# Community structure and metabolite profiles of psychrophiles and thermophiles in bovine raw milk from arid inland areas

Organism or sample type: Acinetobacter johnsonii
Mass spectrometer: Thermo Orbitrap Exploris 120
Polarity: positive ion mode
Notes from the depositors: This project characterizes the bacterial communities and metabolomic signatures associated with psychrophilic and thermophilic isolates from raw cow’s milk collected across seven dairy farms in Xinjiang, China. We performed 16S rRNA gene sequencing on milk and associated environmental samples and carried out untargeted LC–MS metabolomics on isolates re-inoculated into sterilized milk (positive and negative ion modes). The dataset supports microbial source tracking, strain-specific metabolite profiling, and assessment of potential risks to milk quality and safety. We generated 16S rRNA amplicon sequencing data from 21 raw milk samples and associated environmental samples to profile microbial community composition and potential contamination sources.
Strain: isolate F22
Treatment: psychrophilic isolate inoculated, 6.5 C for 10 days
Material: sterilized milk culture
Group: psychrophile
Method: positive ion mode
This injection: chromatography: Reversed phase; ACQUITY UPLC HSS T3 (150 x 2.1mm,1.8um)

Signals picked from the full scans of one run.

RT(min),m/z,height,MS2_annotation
0.14,111.021,6.4e6,
0.14,111.522,5.6e5,
0.14,101.509,5.2e5,
0.15,115.964,1.3e6,
0.16,100.510,3.4e6,
0.16,113.964,3.8e6,
0.16,117.960,6.2e5,
0.17,137.988,8.8e5,
0.17,100.014,6.0e5,
0.18,161.970,4.2e5,
0.19,112.018,2.5e6,
0.19,303.885,7.8e5,
0.20,128.951,5.1e5,
0.20,275.890,4.3e5,
0.20,199.989,1.5e6,
0.20,137.988,9.5e5,
0.22,149.956,4.6e5,
0.24,113.964,3.6e6,
0.24,130.967,2.5e6,
0.24,282.911,8.0e5,
0.26,171.994,2.0e6,
0.28,148.977,2.3e6,
0.28,241.885,6.3e5,
0.29,110.020,1.6e6,
0.32,113.964,3.4e6,
0.32,258.887,6.9e5,
0.32,259.895,4.7e5,
0.33,158.962,1.5e7,
0.34,204.967,5.1e5,
0.36,176.972,2.8e6,
0.36,114.972,1.9e6,
0.36,118.087,5.6e5,
0.37,186.957,3.8e6,
0.37,159.965,4.2e5,
0.37,100.510,2.2e6,
0.37,156.967,9.3e5,
0.40,128.951,4.5e5,
0.40,118.087,5.4e5,
0.43,113.964,3.4e6,
0.44,118.087,5.8e5,
0.55,139.983,4.2e5,
0.58,100.510,1.2e6,
0.58,118.087,6.2e5,
0.62,113.964,3.3e6,
0.62,118.087,6.4e5,
0.64,116.962,4.2e5,
0.64,128.020,2.5e6,
0.64,143.997,2.1e6,
0.64,100.510,1.4e6,
0.65,272.943,6.5e5,
0.65,162.968,5.8e5,
0.65,111.519,5.3e5,
0.66,151.036,5.8e6,
0.66,128.020,4.5e6,
0.66,123.041,3.1e6,
0.66,110.009,2.9e6,
0.66,100.510,1.6e6,
0.66,185.984,1.1e6,
0.66,100.025,1.0e6,
0.66,144.957,9.9e5,
0.66,115.964,8.3e5,
0.66,242.000,6.9e5,
0.66,152.036,6.4e5,
0.66,129.020,5.7e5,
0.66,244.947,5.3e5,
0.66,161.970,4.4e5,
0.66,146.030,4.1e5,
0.66,102.034,2.5e6,
0.66,100.011,1.9e6,
0.66,239.967,1.8e6,
0.66,257.978,9.5e5,
0.66,116.962,6.8e5,
0.66,216.951,5.2e5,
0.66,274.915,5.1e5,
0.66,141.051,4.5e5,
0.67,125.987,2.2e7,
0.67,143.997,6.4e6,
0.67,167.013,4.9e6,
0.67,255.945,1.4e6,
0.67,232.929,1.3e6,
0.67,260.925,6.5e5,
0.67,288.920,6.4e5,
0.67,214.918,6.3e5,
0.67,129.979,5.2e5,
0.67,237.909,4.6e5,
0.67,102.970,4.2e5,
0.67,271.917,6.9e5,
0.67,265.904,6.6e5,
0.67,225.912,5.5e5,
0.68,243.923,5.8e5,
0.68,197.927,4.1e5,
0.68,199.928,5.0e5,
0.70,113.964,2.3e6,
0.72,301.142,6.4e5,
0.73,140.069,7.3e5,
0.73,226.952,1.3e6,
0.73,224.129,1.2e6,C12H18NO3+
0.75,106.087,5.3e5,Diethanolamine; C4H11NO2 [M+H]+
0.76,167.074,9.6e5,
0.78,113.964,2.3e6,
0.79,111.020,6.7e5,
0.79,110.020,4.9e5,
0.79,365.107,1.9e6,
0.80,113.964,2.5e6,
0.80,360.151,1.5e6,
0.80,219.539,6.1e5,
0.80,396.036,5.5e5,
0.80,442.042,4.8e5,
0.81,111.021,7.1e5,
0.81,236.939,5.2e5,
0.82,118.087,1.5e6,
0.82,173.093,4.0e5,
0.82,160.097,7.1e6,C7H14NO3+
0.82,116.071,4.9e5,C5H9NO2 [M+H]+
0.82,114.092,4.3e5,
0.83,191.972,9.1e5,
0.84,139.051,5.1e5,C6H7N2O2+
0.85,172.957,1.4e6,
0.85,131.930,6.1e5,
0.85,149.941,4.7e5,
0.86,111.020,4.3e5,
0.87,192.160,2.2e6,
0.87,243.184,8.0e6,
0.87,256.851,8.3e5,
0.88,202.181,6.7e7,4-Hydroxy-1-(2-hydroxyethyl)-2;2;6;6-tetramethylpiperidine; C11H23NO2 [M+H]+
0.88,246.207,3.5e6,C13H28NO3+
0.88,194.118,1.1e6,C11H16NO2+
0.88,293.192,6.3e5,
0.88,242.176,5.0e5,
0.88,221.170,2.3e6,
0.88,113.964,2.0e6,
0.88,158.154,1.7e6,
0.88,247.167,4.6e5,
0.89,265.197,8.7e5,
0.89,130.050,4.2e5,
0.89,244.186,4.1e5,
0.89,521.337,4.6e5,
0.90,302.197,1.0e6,C15H28NO5+
0.90,182.986,9.1e5,
0.90,190.988,7.5e5,
0.90,172.977,6.6e6,
0.90,126.972,9.8e5,
0.90,111.021,8.4e5,
0.90,142.967,6.6e5,
0.90,170.982,4.2e5,
0.91,137.988,8.2e5,
0.91,113.964,2.0e6,
0.92,127.980,4.2e5,
0.94,118.087,8.0e5,
0.95,110.020,8.0e5,
0.97,113.964,2.3e6,
0.98,100.510,6.0e5,
0.99,113.964,2.4e6,
1.00,100.510,5.7e5,
1.03,182.030,7.3e5,
1.04,113.964,2.4e6,
1.06,168.014,5.1e5,
1.06,113.964,2.3e6,
1.09,224.129,1.9e6,C12H18NO3+
1.11,113.964,2.5e6,
1.12,141.959,1.8e6,
1.12,159.969,6.7e5,
1.13,124.087,4.8e5,
1.14,202.181,1.4e7,4-Hydroxy-1-(2-hydroxyethyl)-2;2;6;6-tetramethylpiperidine; C11H23NO2 [M+H]+
1.14,243.184,4.9e6,
1.14,246.207,2.9e6,C13H28NO3+
1.14,194.118,2.1e6,
1.14,485.360,1.3e6,C26H49N2O6+
1.14,132.102,7.8e5,C6H14NO2+
1.14,130.050,6.9e5,
1.14,111.021,4.1e5,
1.15,100.510,5.0e5,
1.15,118.087,7.0e5,
1.18,181.027,9.4e5,
1.19,113.964,2.2e6,
1.19,100.510,4.6e5,
1.22,111.021,6.2e5,
1.23,113.964,2.2e6,
1.23,110.020,7.9e5,
1.24,116.017,6.5e5,
1.27,100.510,4.4e5,
1.28,195.123,6.3e5,
1.28,186.957,1.0e6,
1.29,176.972,6.0e5,
1.32,100.510,4.3e5,
1.33,130.967,5.6e5,
1.33,158.962,3.6e6,
1.33,118.087,6.2e5,
1.34,485.360,6.0e5,
1.34,243.184,8.0e6,
1.36,302.197,2.0e6,C15H28NO5+
1.37,113.964,2.2e6,
1.40,113.964,2.0e6,
1.42,171.994,4.0e5,
1.44,148.977,4.8e5,
1.47,113.964,2.0e6,
1.49,221.170,1.1e6,
1.54,346.223,4.0e5,C17H32NO6+
1.61,111.021,4.7e5,
1.71,111.020,4.1e5,
1.77,113.964,2.0e6,
1.79,113.964,2.0e6,
1.85,113.964,2.0e6,
1.90,113.964,1.9e6,
1.92,113.964,1.9e6,
2.14,113.964,1.9e6,
2.14,154.042,1.6e6,
2.15,200.048,1.1e7,
2.15,118.087,8.1e5,
2.30,113.964,1.8e6,
2.32,113.964,1.7e6,
2.38,113.964,1.7e6,
2.50,113.964,1.7e6,
2.53,113.964,1.7e6,
2.59,113.964,1.8e6,
2.65,113.964,1.7e6,
2.71,114.092,3.2e6,
2.76,113.964,1.7e6,
2.80,113.964,1.7e6,
2.84,113.964,1.7e6,
2.94,113.964,1.6e6,
3.05,113.964,1.6e6,
3.06,118.087,7.4e5,
3.21,130.159,6.4e5,
3.35,113.964,1.6e6,
3.36,256.851,1.0e7,
3.36,384.773,7.5e6,
3.38,118.087,7.2e5,
3.38,242.176,4.7e6,
3.38,362.760,1.8e6,
3.39,316.213,2.0e6,C16H30NO5+
3.44,271.527,1.7e6,
3.45,406.786,1.3e6,
3.49,290.190,1.3e6,
3.49,434.781,7.9e5,
3.50,111.021,4.1e5,
3.51,113.964,1.4e6,
3.52,275.515,5.2e5,
3.52,270.855,4.7e5,
3.53,286.145,1.4e6,Coclaurine; C17H19NO3 [M+H]+
3.54,113.964,1.4e6,
3.55,300.200,2.5e6,
3.55,599.392,1.3e6,
3.55,336.569,1.2e6,
3.56,504.350,4.3e5,
3.57,252.679,1.7e6,
3.57,113.964,1.4e6,
3.57,456.795,4.7e5,
3.58,526.864,1.4e6,
3.58,252.929,9.7e5,
3.58,113.964,1.4e6,
3.59,526.363,2.2e6,
3.59,263.936,2.0e6,
3.59,118.087,7.0e5,
3.60,351.244,2.1e6,
3.60,263.685,3.0e6,
3.60,882.571,4.1e5,
3.61,111.021,4.3e5,
3.61,527.366,5.1e5,
3.62,284.187,2.0e6,
3.62,425.776,1.1e6,
3.62,304.865,7.3e5,
3.62,850.545,7.3e5,
3.62,111.021,4.5e5,
3.62,274.943,4.0e5,
3.62,388.255,5.5e5,
3.63,315.205,4.9e5,
3.64,294.862,6.2e6,
3.64,441.789,3.6e6,
3.64,113.964,1.4e6,
3.65,300.200,6.2e6,
3.65,599.392,1.3e6,
3.65,274.692,5.9e5,
3.66,280.186,2.4e6,
3.66,419.776,8.0e5,
3.68,113.964,1.4e6,
3.68,463.802,4.4e5,
3.69,278.187,1.6e6,
3.69,309.537,7.4e5,
3.72,281.186,4.9e5,
3.72,328.201,4.3e5,
3.72,322.213,5.9e5,
3.72,583.881,4.7e5,
3.73,111.021,4.7e5,
3.74,118.087,7.0e5,
3.74,432.282,6.3e5,
3.74,389.255,6.1e5,
3.74,292.193,1.1e6,
3.75,583.379,6.2e5,
3.75,113.964,1.3e6,
3.75,292.444,7.5e5,
3.77,284.187,5.6e5,
3.77,567.366,4.6e5,
3.77,389.589,4.3e5,
3.78,350.208,5.2e5,
3.79,113.964,1.3e6,
3.79,111.021,4.8e5,
3.80,214.064,1.5e6,C10H13ClNO2+
3.81,342.876,4.5e5,
3.82,416.229,4.9e5,C20H34NO8+
3.83,476.308,5.8e5,
3.85,332.873,1.1e6,
3.85,498.805,5.4e5,
3.86,118.087,6.7e5,
3.89,520.334,4.6e5,C22H46O12 [M+NH4]+
3.91,113.964,1.2e6,
3.91,111.021,5.2e5,
3.92,149.118,1.5e6,C7H17O3+
3.93,171.100,7.6e5,
3.93,103.076,6.9e5,
3.94,235.181,2.1e6,C14H23N2O+
3.94,118.087,6.5e5,
3.94,111.021,5.3e5,
3.96,113.964,1.2e6,
3.96,357.216,1.8e6,
3.96,713.424,5.7e5,
4.00,118.087,6.6e5,
4.02,113.964,1.1e6,
4.07,111.021,5.1e5,
4.09,198.128,1.5e7,C14H16N+
4.09,113.964,1.1e6,
4.09,181.102,4.0e5,C14H13+
4.10,242.155,5.8e6,C16H20NO+
4.10,194.116,8.9e5,C11H16NO2+
4.10,111.021,5.8e5,
4.10,172.134,5.7e5,
4.11,118.087,6.2e5,
4.15,430.245,1.3e6,C21H36NO8+
4.15,118.087,6.3e5,
4.27,507.298,5.3e5,
4.29,113.964,8.1e5,
4.31,218.212,9.7e5,
4.35,113.964,7.1e5,
4.36,239.090,7.3e6,
4.36,217.108,1.3e6,
4.36,455.190,5.8e5,
4.37,290.124,5.8e5,
4.37,272.114,9.5e5,
4.37,312.106,6.1e5,
4.41,544.315,7.7e5,C28H42N5O6+
4.46,501.345,3.1e6,
4.47,118.087,4.7e5,
4.48,113.964,8.2e5,
4.52,558.330,2.5e6,
4.52,222.186,1.3e6,C14H24NO+
4.52,113.964,8.1e5,
4.55,113.964,8.1e5,
4.57,118.087,5.1e5,
4.58,113.964,8.4e5,
4.60,592.315,2.8e6,
4.61,207.125,5.2e5,C10H15N4O+
4.63,572.346,1.1e6,
4.63,113.964,9.0e5,
4.65,118.087,5.4e5,
4.67,286.130,9.7e5,C13H20NO6+
4.67,304.140,5.7e5,
4.67,326.122,5.4e5,
4.68,113.964,9.1e5,
4.68,515.324,3.2e6,
4.69,113.964,9.2e5,
4.72,286.239,5.2e5,
4.75,246.244,2.0e6,C14H32NO2+
4.76,113.964,8.9e5,
4.76,118.087,5.1e5,
4.77,202.217,5.3e5,
4.78,290.270,4.8e5,
4.79,588.320,2.0e6,
4.81,110.020,2.5e6,
4.83,614.393,1.6e6,
4.85,124.087,8.1e5,C6H10N3+
4.87,113.964,8.4e5,
4.87,269.137,5.7e5,
4.88,628.409,6.4e6,
4.89,111.021,7.5e5,
4.89,648.377,1.4e6,C36H50N5O6+
4.90,118.087,5.2e5,
4.93,415.173,5.1e5,
4.94,662.393,5.6e6,
4.94,113.964,8.4e5,
4.94,118.087,5.0e5,
4.96,226.181,3.8e6,
4.96,244.192,2.0e6,C13H26NO3+
4.96,266.174,9.1e5,
4.99,359.328,4.9e5,
5.00,124.087,9.0e5,C6H10N3+
5.04,118.087,4.6e5,
5.05,242.285,1.1e6,C16H36N [M]+
5.07,318.301,1.4e6,
5.07,362.328,4.2e5,C20H44NO4+
5.09,236.163,6.0e5,
5.09,214.181,4.5e5,
5.11,118.087,4.7e5,
5.14,274.275,2.5e7,
5.15,285.291,1.4e6,
5.15,429.188,5.5e5,
5.16,118.087,4.8e5,
5.16,318.301,9.3e6,
5.16,230.249,8.8e6,
5.16,340.283,1.0e6,
5.17,163.039,3.7e6,
